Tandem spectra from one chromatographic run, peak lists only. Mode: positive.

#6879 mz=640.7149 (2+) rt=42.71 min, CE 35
285.2282 19
301.0978 38
301.9772 51
302.9156 21
310.9172 26
333.1749 18
375.4283 19
421.0632 36
459.2488 22
464.0980 21
521.5342 23
552.3322 29
569.3994 23
576.9666 19
580.4150 47
587.1021 30
597.0969 52
603.9784 19
613.5134 66
614.3829 19
617.8858 24
618.7361 21
621.8190 26
622.5331 100
623.3320 86
661.4641 20
824.8979 36
847.4540 32

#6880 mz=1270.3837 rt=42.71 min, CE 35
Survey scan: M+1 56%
637.2842 32
911.7141 100
919.5137 27

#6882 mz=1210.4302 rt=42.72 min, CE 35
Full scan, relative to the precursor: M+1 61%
571.1718 100
903.0833 43
917.7980 18
937.5751 21
1032.6910 44
1047.5022 23
1048.7627 52
1063.8511 45
1166.7073 32

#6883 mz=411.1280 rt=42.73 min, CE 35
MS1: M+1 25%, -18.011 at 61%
163.1111 4
190.9271 4
193.1655 27
205.1084 15
214.9792 5
217.0267 3
230.9856 9
233.2450 4
235.0187 5
243.1977 4
247.1217 10
249.1362 13
260.9519 5
271.1697 18
278.3037 4
289.1138 60
291.2871 17
307.1685 15
323.3163 5
341.8273 4
347.4143 5
350.9240 6
357.1642 4
367.2019 11
375.2159 30
393.1970 100
394.3144 9
397.3053 4

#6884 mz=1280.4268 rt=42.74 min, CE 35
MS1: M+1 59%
1012.5392 16
1045.2183 23
1140.7432 15
1218.7546 100
1219.4390 71

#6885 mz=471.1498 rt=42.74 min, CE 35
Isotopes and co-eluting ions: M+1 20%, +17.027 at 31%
165.2061 7
204.9668 7
265.1824 19
271.2307 9
272.2560 7
289.0272 9
290.2142 19
291.3022 13
300.2008 6
301.3272 10
309.2625 24
321.0262 23
322.0959 8
338.9820 23
347.1675 22
350.8241 7
383.3535 7
407.0915 8
425.2527 14
426.4785 21
427.2423 35
429.8628 8
434.7036 10
440.6737 10
452.3183 100
453.3503 89
461.7139 18
462.9316 12

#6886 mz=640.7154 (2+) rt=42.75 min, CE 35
247.3026 15
301.1389 35
302.1273 18
303.0225 14
354.3682 13
419.9529 36
465.5948 18
477.2012 27
478.9966 14
493.2396 18
515.0819 22
567.2467 18
569.3511 14
595.3898 43
597.8726 20
603.4072 20
604.3566 30
605.7413 24
608.3826 16
609.3436 23
610.3671 17
613.6915 29
617.7556 20
622.4019 100
623.3237 98
631.4163 16
717.9149 20
723.9135 32

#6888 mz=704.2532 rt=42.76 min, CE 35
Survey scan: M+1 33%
266.1688 3
271.0850 11
284.1125 21
302.2563 10
416.2961 9
434.3731 100
554.3791 6
572.3815 31

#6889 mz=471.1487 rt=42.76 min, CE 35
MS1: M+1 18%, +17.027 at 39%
162.9559 10
223.0723 12
265.1183 16
279.2316 7
289.0038 21
290.1619 27
291.1630 20
309.0337 40
320.8290 36
338.9984 22
347.0248 14
355.4075 9
385.4619 8
393.1851 9
396.9720 7
407.1399 8
411.4265 9
417.3841 8
425.2788 30
426.3350 15
427.2009 58
434.4000 11
435.2989 8
439.0648 8
452.3271 85
453.1984 100
459.4908 8
461.8254 17

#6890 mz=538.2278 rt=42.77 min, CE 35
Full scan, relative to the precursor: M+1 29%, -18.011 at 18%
279.2225 4
290.2074 4
311.1315 37
323.2373 28
329.0557 6
341.0678 47
358.9728 20
493.3241 6
494.2895 4
502.4232 30
503.1384 100
519.4587 4
520.2917 7

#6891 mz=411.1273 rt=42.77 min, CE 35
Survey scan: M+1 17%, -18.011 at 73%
193.1266 25
205.0800 11
235.1343 3
247.1110 12
271.1212 11
289.1371 51
291.2457 5
307.0869 14
367.2510 5
375.0280 18
393.0353 100
394.2971 4
401.7018 3

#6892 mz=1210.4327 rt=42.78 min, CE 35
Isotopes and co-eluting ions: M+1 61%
608.5619 16
704.2655 36
737.7014 16
863.0587 35
996.7230 28
1067.6779 20
1080.5039 100
1173.4890 37

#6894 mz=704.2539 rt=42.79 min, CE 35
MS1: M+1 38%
271.2381 9
284.2992 21
302.1787 14
398.1508 4
416.3642 10
434.3764 100
554.4067 16
572.3996 30
685.9427 4

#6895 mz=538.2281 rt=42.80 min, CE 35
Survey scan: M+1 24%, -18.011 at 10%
193.0842 6
272.0760 3
290.0732 17
311.2167 36
323.1303 34
329.2085 6
341.0468 42
358.9976 22
417.9388 4
436.4757 4
493.4169 11
494.2221 19
502.3914 24
503.1365 100
519.1736 4
520.3364 19
528.7056 5

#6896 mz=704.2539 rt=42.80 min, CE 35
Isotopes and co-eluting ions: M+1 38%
260.1278 4
271.1040 10
284.1731 23
285.2465 6
302.2195 21
303.3056 3
416.3685 11
434.2869 100
435.2621 18
554.2822 11
555.3090 6
572.3379 28
573.3423 10

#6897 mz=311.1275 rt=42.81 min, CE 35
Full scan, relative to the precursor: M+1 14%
136.9788 4
187.1195 13
247.1524 5
251.1432 10
279.1409 100
281.2093 3
283.2002 3
296.1433 16

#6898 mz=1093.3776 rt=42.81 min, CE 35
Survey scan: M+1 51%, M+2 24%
370.0565 69
465.0448 56
685.5705 27
845.4969 26
967.3134 63
976.6569 21
982.5072 73
1033.4813 100
1045.2758 41
1048.5728 55
1057.4985 82
1063.8450 85
1075.3422 43

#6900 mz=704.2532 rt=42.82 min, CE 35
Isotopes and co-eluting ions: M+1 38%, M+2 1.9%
260.0737 3
271.1942 10
284.2577 19
285.2296 3
302.1543 20
398.3585 3
416.3328 8
434.2859 100
435.3784 19
554.2518 11
572.2919 36
573.4045 9

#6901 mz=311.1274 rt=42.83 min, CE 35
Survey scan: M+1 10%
137.0756 4
187.0853 14
247.0841 5
251.1912 12
279.1230 100
281.1530 3
283.1949 3
296.1392 17

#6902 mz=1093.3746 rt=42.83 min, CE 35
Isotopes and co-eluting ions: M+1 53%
543.3007 48
591.3524 14
667.3502 57
673.0791 36
734.5465 57
760.4293 63
821.6860 44
882.6917 54
932.2405 30
942.6412 36
961.1887 21
1041.5210 81
1065.6603 16
1074.6163 83
1085.0471 100

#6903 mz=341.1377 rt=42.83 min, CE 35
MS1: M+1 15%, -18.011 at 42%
121.9914 4
137.0122 100
146.9641 8
160.9757 23
163.0384 5
175.1038 88
177.0369 5
179.1234 12
184.9906 4
187.0528 3
217.0471 11
279.1781 4
281.2792 4
291.2131 11
295.2328 7
309.1369 8
311.2244 11
313.2010 25
323.0236 87
325.2268 4

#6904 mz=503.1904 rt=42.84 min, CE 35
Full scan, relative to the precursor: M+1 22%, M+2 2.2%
160.9326 14
287.1194 13
297.2582 8
299.2101 17
317.2720 9
327.3434 12
351.3064 9
352.7648 11
359.2480 11
371.2644 11
373.2816 17
376.3331 19
383.4559 9
393.2326 12
432.0873 16
444.2703 30
445.1657 17
447.4626 24
451.4018 16
455.5583 15
461.2458 16
469.4691 8
472.4987 10
474.8772 23
477.3312 11
487.3976 100
490.3913 17
491.2484 17

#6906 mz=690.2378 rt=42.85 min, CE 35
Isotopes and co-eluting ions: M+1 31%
246.2480 4
252.1959 7
270.1276 100
271.1022 10
272.2050 3
288.1601 27
366.2228 3
379.1426 6
384.3275 16
402.2961 17
420.2595 57
457.1039 6
540.3183 36
558.2847 39
672.3792 4

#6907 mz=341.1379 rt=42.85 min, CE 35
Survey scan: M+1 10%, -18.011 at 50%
137.0383 100
147.0172 5
161.0375 18
175.0426 78
177.0688 7
179.0843 5
185.0370 6
216.9597 11
277.3243 7
279.1584 4
281.1297 7
291.1558 11
297.2577 3
309.3167 4
311.1690 8
313.0686 11
322.1777 5
323.2181 74
326.2205 5

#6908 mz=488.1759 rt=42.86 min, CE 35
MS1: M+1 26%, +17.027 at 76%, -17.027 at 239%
162.9683 21
271.1240 6
289.1065 47
306.9581 89
311.2936 11
323.0542 8
325.3359 6
326.2975 11
335.0671 5
341.2582 6
345.1540 3
353.2089 4
355.4352 3
373.2862 5
383.0561 3
402.0457 3
407.2478 13
436.4397 6
442.2625 4
443.0308 4
443.7372 11
444.3374 6
452.2043 6
453.1301 5
469.3227 38
470.5448 100
471.5140 3
478.8926 5

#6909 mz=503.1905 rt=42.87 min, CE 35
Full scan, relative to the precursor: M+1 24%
206.0899 17
228.9082 15
266.2406 18
267.1904 19
289.2571 22
297.3477 16
313.1914 42
317.1359 30
323.1605 13
324.2273 100
325.1852 42
329.1832 16
339.2896 42
344.7966 14
359.4046 21
363.2872 21
373.1453 44
376.2813 38
390.2252 16
400.9438 16
414.8311 27
430.4229 13
444.3860 16
445.3856 36
461.3742 39
487.2144 86
488.5768 28
490.7029 44

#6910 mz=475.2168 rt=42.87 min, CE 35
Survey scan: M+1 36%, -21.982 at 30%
149.0860 6
163.1480 5
191.2216 9
209.1926 13
227.1220 42
259.1359 6
279.1707 5
299.1447 12
310.0495 8
311.3199 5
313.2820 18
335.1310 5
343.3864 14
384.9917 4
391.3849 6
393.2112 5
395.2336 13
413.1433 19
415.3788 5
421.3725 4
427.2148 9
430.6941 16
431.4086 50
433.1834 4
439.0617 19
445.2705 5
452.7968 5
457.1786 100

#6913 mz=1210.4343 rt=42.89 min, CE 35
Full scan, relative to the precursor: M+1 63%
532.0801 30
558.5894 97
581.2505 47
702.3909 42
719.4576 38
747.7341 13
758.5012 18
770.5123 31
833.4697 16
906.3230 73
942.4938 53
955.5282 11
966.5922 30
1021.1523 57
1048.3247 44
1049.4590 100
1121.4814 71
1142.5663 23
1156.2354 26
1193.2997 35
1197.0192 21

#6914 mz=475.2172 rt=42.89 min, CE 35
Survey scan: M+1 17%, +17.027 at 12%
172.7910 9
191.0888 24
209.1391 19
227.0100 15
271.0492 16
297.3221 7
299.0483 6
310.2594 5
313.2478 13
335.0587 8
339.1472 6
343.2859 13
389.3857 5
395.1269 13
413.2755 20
415.3731 7
427.1629 5
430.1550 22
431.3397 100
439.1222 20
440.8332 6
443.3616 5
448.2297 5
456.7406 26
457.3995 57
458.4076 6
460.3954 5
466.0567 5

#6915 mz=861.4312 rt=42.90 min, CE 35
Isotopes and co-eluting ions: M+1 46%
389.3231 13
391.3489 25
418.1664 18
529.6368 23
553.1793 16
594.0861 18
676.3348 28
685.4246 16
699.0314 30
717.3160 25
729.2816 16
739.0974 16
779.3574 19
786.8445 18
788.1845 15
789.5551 33
798.7556 18
806.5350 19
808.4553 45
813.5231 42
816.6416 46
821.4993 70
825.6808 24
839.6529 17
842.5555 28
843.5131 100
844.4705 22
849.3178 14

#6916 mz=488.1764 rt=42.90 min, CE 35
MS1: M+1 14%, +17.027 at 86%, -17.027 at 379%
162.8903 14
222.1411 5
277.1945 5
288.7309 24
297.3425 6
306.9358 71
309.1257 6
311.1448 5
317.2140 7
325.2198 11
326.1380 10
335.1197 8
336.2567 6
338.4151 4
341.1689 6
356.2571 8
361.8375 7
402.2880 13
406.6539 10
413.2247 4
429.8722 4
442.0655 7
455.9730 6
468.7369 7
469.4326 11
470.5523 100
479.4721 5
480.4940 7

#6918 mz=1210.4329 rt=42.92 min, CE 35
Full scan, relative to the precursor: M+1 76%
529.1100 17
905.3058 100
1017.6783 28
1019.7158 45
1079.9731 38
1145.0382 36
1178.9766 32
1191.8375 44
1194.9332 11

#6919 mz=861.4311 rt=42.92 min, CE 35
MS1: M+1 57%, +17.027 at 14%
259.1944 24
294.0107 12
347.3199 7
405.3973 15
441.4605 11
483.0481 8
524.9177 10
553.3612 14
576.1460 7
598.8347 8
640.5843 17
648.8080 7
667.6283 9
679.0070 16
681.6816 8
700.6501 12
736.7541 10
785.2800 20
789.1713 7
799.6304 24
810.2209 21
816.5565 14
817.3079 11
825.5567 33
826.9892 16
834.5423 38
842.5616 100
843.5095 25

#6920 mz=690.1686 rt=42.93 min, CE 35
252.1636 5
270.2430 100
271.0745 7
272.2460 3
288.2185 26
379.2041 5
384.2879 17
402.2775 16
420.2481 53
457.2371 4
540.2291 31
558.2955 38
672.2285 4

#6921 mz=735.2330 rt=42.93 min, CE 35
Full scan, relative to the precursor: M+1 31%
271.1756 6
296.1415 4
314.1801 24
315.2085 3
332.1794 35
333.2650 5
410.2656 8
428.2429 4
446.2737 7
464.2172 20
465.1432 3
584.3282 5
602.2465 100
603.3359 24
688.2767 4

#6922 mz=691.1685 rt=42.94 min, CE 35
246.2141 5
252.1297 8
270.1467 100
271.1381 23
272.1164 4
288.2328 26
289.2622 3
313.1929 4
379.0587 6
384.2911 19
385.3398 4
402.2463 21
403.2808 4
420.2679 58
421.3790 10
457.1870 6
540.2225 34
541.3294 10
558.3427 33
559.4117 7

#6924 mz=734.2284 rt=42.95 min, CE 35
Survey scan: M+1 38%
271.0762 8
296.0948 6
314.1321 18
332.2368 32
410.2737 8
428.2896 7
446.2987 4
464.2703 21
584.1722 3
602.2888 100

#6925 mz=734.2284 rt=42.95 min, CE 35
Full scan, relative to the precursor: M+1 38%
271.1594 6
296.1949 7
314.1637 18
315.1724 3
332.1678 32
333.2763 4
410.2161 8
428.2014 5
446.2458 6
464.1962 23
584.2227 4
602.2601 100
603.3416 26
688.2176 4

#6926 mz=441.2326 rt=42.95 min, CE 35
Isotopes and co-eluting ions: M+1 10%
192.9216 11
231.1237 12
245.0881 13
249.1610 7
261.2614 7
273.1027 8
278.8075 8
289.1978 15
307.8783 7
319.3891 6
323.3027 13
336.3638 13
353.2571 7
360.4028 9
369.3014 7
381.2963 11
387.3351 6
394.7626 12
396.1131 16
397.2305 42
398.1146 11
399.3229 10
405.2105 13
413.3289 12
414.2386 7
423.4083 100
424.1888 6
432.3991 17

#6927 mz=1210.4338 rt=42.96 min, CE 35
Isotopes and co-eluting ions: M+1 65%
673.4415 15
711.6153 85
715.2114 19
729.4964 15
732.5624 8
738.5128 10
741.2737 23
756.6973 30
783.0103 36
905.7506 68
910.8983 10
917.4701 100
966.8947 14
1036.6461 19
1048.7704 22
1049.5649 44
1067.5437 9
1081.7791 21
1105.7938 15
1193.6538 41
1194.2693 88

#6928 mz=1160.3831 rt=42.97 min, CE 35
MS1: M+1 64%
345.2885 7
541.6772 6
597.6740 57
738.0741 29
754.2281 13
803.1183 15
841.0321 27
853.4911 45
944.5282 22
951.4990 36
970.4250 26
1010.9489 37
1030.6118 36
1099.9053 8
1115.5234 49
1141.7421 43
1142.4834 41
1146.6028 100

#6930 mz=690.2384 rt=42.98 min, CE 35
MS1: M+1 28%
246.1259 4
252.1078 9
270.1422 100
271.1273 25
288.1646 23
312.9784 5
379.1384 4
384.1863 19
402.2072 18
420.2581 55
421.2656 9
457.2068 5
540.2236 25
541.2938 9
558.2542 31
559.2997 10
672.3282 3

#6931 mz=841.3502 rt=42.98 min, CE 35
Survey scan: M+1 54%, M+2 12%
401.3155 4
464.4178 4
490.3994 3
522.3682 6
603.3043 5
626.4131 20
629.2241 8
643.2535 5
647.2916 45
652.3205 25
670.2465 9
679.2468 34
684.2602 38
765.4971 3
791.3016 13
809.3734 100
823.3335 4

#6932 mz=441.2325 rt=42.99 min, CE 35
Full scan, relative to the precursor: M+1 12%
137.1474 6
164.9893 6
182.9277 6
233.0615 7
251.1191 8
269.1508 5
275.2829 5
279.2171 10
289.0872 17
295.1437 5
305.3312 6
308.9386 4
337.8287 5
355.3094 9
358.8667 5
369.3106 4
379.3680 7
380.2999 9
381.3920 6
383.7337 11
397.2059 59
404.3789 8
405.1859 21
422.3592 20
423.2212 100
424.2728 15
426.1529 5
432.0850 12

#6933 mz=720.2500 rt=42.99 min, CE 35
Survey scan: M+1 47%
246.2275 4
252.2949 4
258.1244 4
270.1476 100
288.2376 26
301.0460 21
343.2221 5
384.3074 20
402.3768 20
409.2250 8
420.3297 59
427.4348 4
469.0047 3
487.2726 9
505.1064 7
570.3204 39
588.3447 44
702.4981 11

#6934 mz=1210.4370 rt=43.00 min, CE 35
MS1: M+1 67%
433.4163 10
463.1704 15
662.5562 43
730.6315 11
816.2648 23
836.2937 6
845.8857 48
861.5045 15
902.5818 23
940.4354 22
953.8446 8
959.5930 29
1029.9242 15
1032.3422 29
1049.5552 29
1079.6523 53
1131.9111 73
1179.8866 100
1185.8015 81
1193.4607 33

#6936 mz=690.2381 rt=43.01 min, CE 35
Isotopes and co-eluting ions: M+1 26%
246.2175 5
252.1792 9
270.1419 100
271.1876 22
272.2393 5
288.1718 23
289.1827 4
379.1397 5
384.2575 20
385.2693 3
402.1902 18
403.3069 3
420.2562 60
421.3329 10
457.3919 5
540.2452 34
541.3542 10
558.2262 38
559.3712 11
672.4883 5

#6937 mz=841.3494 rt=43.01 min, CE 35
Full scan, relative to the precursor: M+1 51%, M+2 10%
464.3599 4
522.2123 7
603.2882 6
626.4512 18
629.2267 7
643.2833 4
647.3163 48
652.2769 25
670.3342 6
679.2783 33
684.3527 36
791.3679 11
805.1661 4
809.3300 100
823.3801 3

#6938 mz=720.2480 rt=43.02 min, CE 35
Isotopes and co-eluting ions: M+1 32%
246.2203 4
252.2004 6
270.1595 100
288.1293 20
301.0842 21
384.2784 13
402.3394 15
409.2141 8
420.3168 52
487.2491 6
505.1697 4
570.3862 30
588.3605 36
702.3964 9

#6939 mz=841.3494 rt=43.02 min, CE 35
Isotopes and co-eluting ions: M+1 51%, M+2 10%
464.3387 3
522.2594 5
603.2832 5
626.3552 18
627.3373 3
629.4127 4
643.3336 5
647.3146 46
648.3753 9
652.2964 22
653.3091 6
670.1888 9
679.2883 40
680.4093 6
684.2856 36
685.3156 7
791.4073 8
809.3533 100
810.4614 19
823.2630 3

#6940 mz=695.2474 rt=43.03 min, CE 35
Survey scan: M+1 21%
253.2287 12
261.1828 27
270.2600 30
271.2621 64
272.2522 54
273.1478 38
274.2442 25
289.2199 10
290.2322 18
388.3765 9
404.3177 12
405.3689 16
421.2701 15
422.3661 31
423.4032 28
424.3118 18
519.2070 14
542.2499 17
543.4158 10
544.2883 18
560.4338 23
561.3591 17
562.2827 29
565.3036 100
667.4179 9
676.4918 61
677.3011 70
678.3280 10

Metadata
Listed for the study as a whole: Petroselinum crispum, blank sample
Acquired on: LTQ-FT (Thermo Fisher Scientific)
Sample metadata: treatment: cultivation shelf grown; tissue: shoot; organism: Petroselinum crispum; cultivar: Paramount
Title: LC-MS analysis of parsley
Repository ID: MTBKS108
